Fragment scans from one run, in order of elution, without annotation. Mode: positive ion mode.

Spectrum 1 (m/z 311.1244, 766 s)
133.830 : 9; 142.937 : 55; 179.214 : 18; 196.897 : 16; 200.019 : 16; 206.028 : 17; 210.074 : 18; 233.900 : 15; 235.967 : 13; 238.987 : 17; 243.286 : 17; 252.135 : 20; 257.982 : 17; 270.277 : 18; 311.125 : 100

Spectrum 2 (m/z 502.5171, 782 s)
130.085 : 52; 162.996 : 55; 256.063 : 40; 268.866 : 43; 289.272 : 59; 291.229 : 52; 303.287 : 100; 303.806 : 46; 326.341 : 47; 343.364 : 48; 358.304 : 56; 359.204 : 58; 372.403 : 53; 376.221 : 48; 396.262 : 43; 415.164 : 44; 433.935 : 47; 440.495 : 40; 455.705 : 46; 476.858 : 47; 485.345 : 59

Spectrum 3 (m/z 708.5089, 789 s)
383.138 : 6; 439.200 : 28; 495.262 : 99; 551.325 : 69; 607.387 : 68; 663.449 : 100; 708.506 : 10

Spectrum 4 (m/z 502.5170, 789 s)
129.951 : 12; 130.085 : 27; 139.017 : 13; 147.992 : 26; 148.020 : 35; 148.026 : 50; 148.032 : 54; 148.038 : 100; 148.044 : 57; 148.050 : 40; 148.056 : 21; 165.089 : 26; 243.119 : 25; 256.852 : 23; 268.780 : 24; 269.002 : 26; 289.271 : 31; 295.024 : 23; 303.288 : 27; 318.820 : 25; 359.204 : 54; 367.404 : 24; 432.366 : 29; 476.783 : 24; 485.345 : 44

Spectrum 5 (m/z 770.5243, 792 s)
383.137 : 7; 439.200 : 34; 495.262 : 100; 551.324 : 65; 607.387 : 64; 663.449 : 82; 685.431 : 9

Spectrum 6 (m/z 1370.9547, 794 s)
383.136 : 5; 439.200 : 20; 495.262 : 79; 551.324 : 54; 607.386 : 56; 663.449 : 100; 708.506 : 29

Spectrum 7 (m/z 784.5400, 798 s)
122.095 : 100; 309.276 : 15

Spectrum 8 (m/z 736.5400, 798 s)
209.091 : 8; 259.759 : 12; 284.265 : 17; 357.422 : 12; 361.216 : 14; 439.200 : 20; 484.178 : 12; 487.705 : 14; 490.372 : 14; 495.262 : 74; 503.011 : 13; 510.690 : 14; 523.734 : 13; 551.325 : 47; 566.079 : 12; 589.274 : 11; 607.386 : 53; 631.234 : 12; 649.552 : 13; 663.449 : 100; 696.947 : 13; 717.185 : 14

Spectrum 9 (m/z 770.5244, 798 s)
180.094 : 5; 193.936 : 6; 223.049 : 6; 309.111 : 5; 436.771 : 6; 439.200 : 33; 495.262 : 99; 497.442 : 6; 551.325 : 63; 560.456 : 6; 607.386 : 79; 641.945 : 6; 663.450 : 100; 685.430 : 12; 690.557 : 6; 732.415 : 5; 763.549 : 5

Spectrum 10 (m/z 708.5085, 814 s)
383.139 : 6; 439.200 : 35; 495.262 : 99; 551.325 : 67; 607.387 : 72; 663.449 : 100; 708.501 : 18

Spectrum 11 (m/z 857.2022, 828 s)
129.065 : 1; 136.921 : 1; 170.923 : 1; 224.983 : 1; 226.808 : 1; 266.920 : 1; 274.850 : 1; 277.245 : 1; 299.977 : 1; 390.382 : 1; 397.719 : 1; 402.096 : 1; 414.344 : 1; 417.057 : 1; 452.554 : 1; 453.264 : 1; 484.781 : 1; 493.820 : 1; 523.501 : 1; 526.983 : 1; 601.220 : 2; 655.574 : 1; 746.980 : 1; 751.053 : 1; 782.468 : 1; 857.201 : 100

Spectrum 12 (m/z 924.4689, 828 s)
583.248 : 27; 839.487 : 100; 856.464 : 10

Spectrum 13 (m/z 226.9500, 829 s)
136.122 : 7; 158.963 : 100

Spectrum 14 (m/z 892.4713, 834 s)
148.025 : 5; 148.031 : 5; 148.038 : 8; 148.045 : 5; 200.967 : 8; 264.928 : 5; 272.954 : 4; 282.939 : 4; 300.950 : 10; 313.271 : 64; 314.966 : 20; 323.965 : 4; 338.965 : 11; 356.975 : 11; 374.986 : 65; 387.201 : 7; 392.997 : 7; 416.012 : 18; 551.500 : 5; 553.193 : 12; 595.204 : 56; 613.215 : 100; 636.231 : 21; 654.242 : 33; 833.469 : 8; 851.445 : 26; 892.472 : 12

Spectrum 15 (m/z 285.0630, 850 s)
148.019 : 21; 148.025 : 30; 148.031 : 38; 148.038 : 50; 148.044 : 27; 148.051 : 22; 148.057 : 16; 171.891 : 12; 172.016 : 18; 185.010 : 33; 189.902 : 100; 192.909 : 25; 196.115 : 12; 197.996 : 14; 198.248 : 7; 202.914 : 13; 203.021 : 57; 212.918 : 13; 217.897 : 59; 220.904 : 59; 233.894 : 18; 234.103 : 12; 235.168 : 13; 235.907 : 14; 240.913 : 16; 243.850 : 21; 243.876 : 70; 243.899 : 12; 243.918 : 18; 244.036 : 13; 256.887 : 14; 257.067 : 25; 261.887 : 33; 285.062 : 23

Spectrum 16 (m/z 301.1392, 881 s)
121.010 : 3; 135.937 : 3; 154.148 : 6; 156.993 : 17; 159.009 : 10; 175.004 : 18; 184.989 : 13; 185.010 : 7; 202.998 : 12; 208.882 : 11; 218.993 : 22; 226.891 : 11; 236.876 : 8; 241.975 : 6; 243.779 : 4; 243.793 : 7; 254.886 : 15; 257.045 : 36; 283.239 : 8; 301.139 : 100

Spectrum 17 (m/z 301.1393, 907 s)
123.078 : 3; 148.021 : 10; 148.026 : 8; 148.031 : 10; 148.037 : 25; 148.042 : 12; 148.047 : 9; 148.053 : 10; 189.153 : 4; 195.102 : 6; 218.122 : 6; 236.875 : 7; 252.051 : 7; 254.887 : 9; 257.044 : 7; 265.953 : 8; 268.034 : 6; 301.139 : 100

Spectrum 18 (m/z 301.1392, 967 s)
122.103 : 3; 124.131 : 4; 148.031 : 11; 148.037 : 29; 148.047 : 10; 157.951 : 8; 214.937 : 5; 220.752 : 7; 236.919 : 12; 246.091 : 8; 247.267 : 8; 254.885 : 9; 262.889 : 8; 301.139 : 100

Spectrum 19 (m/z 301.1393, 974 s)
120.077 : 3; 120.904 : 3; 138.006 : 3; 148.027 : 11; 148.038 : 22; 148.043 : 11; 148.048 : 11; 148.067 : 6; 156.121 : 4; 169.892 : 4; 175.003 : 6; 186.817 : 5; 203.021 : 7; 213.818 : 6; 236.874 : 7; 236.919 : 10; 252.235 : 7; 254.885 : 8; 301.139 : 100

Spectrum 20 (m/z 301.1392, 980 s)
124.830 : 5; 148.020 : 5; 148.025 : 10; 148.035 : 26; 148.045 : 14; 148.051 : 11; 185.000 : 9; 185.815 : 8; 215.074 : 7; 228.896 : 5; 272.922 : 11; 301.139 : 100

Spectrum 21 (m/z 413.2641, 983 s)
148.030 : 8; 148.036 : 22; 148.041 : 10; 148.046 : 10; 186.051 : 6; 200.210 : 7; 230.003 : 6; 301.139 : 17; 302.924 : 7; 349.240 : 6; 373.826 : 7; 393.349 : 6; 413.263 : 100

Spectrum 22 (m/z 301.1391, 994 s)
127.022 : 5; 136.903 : 4; 148.025 : 15; 148.029 : 8; 148.034 : 24; 148.040 : 13; 148.045 : 16; 148.050 : 11; 172.890 : 8; 216.816 : 5; 236.875 : 12; 244.920 : 11; 254.885 : 13; 254.929 : 12; 269.906 : 6; 272.256 : 9; 289.351 : 9; 301.139 : 100

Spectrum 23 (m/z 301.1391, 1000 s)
143.996 : 3; 148.023 : 9; 148.028 : 13; 148.038 : 19; 148.044 : 9; 148.049 : 9; 174.840 : 6; 236.919 : 9; 241.157 : 7; 241.827 : 7; 254.885 : 10; 267.031 : 7; 283.166 : 7; 287.725 : 7; 301.139 : 100

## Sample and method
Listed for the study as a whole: Synechococcus, environmental samples
Instrument: Orbitrap Fusion
Study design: Interlaboratory comparison of LC-MS analysis of marine dissolved organic matter and algal extracts. Samples include an algal extract, a marine DOM sample and dilutions of the algal extract in the marine DOM matrix, measured in positive mode.
Preparation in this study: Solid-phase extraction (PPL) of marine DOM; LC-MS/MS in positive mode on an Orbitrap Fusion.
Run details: method: positive mode MS2, Orbitrap Fusion; material: marine DOM (PPL extract)
Dataset: DOM Interlab-LCMS 2021 - lab20
Accession: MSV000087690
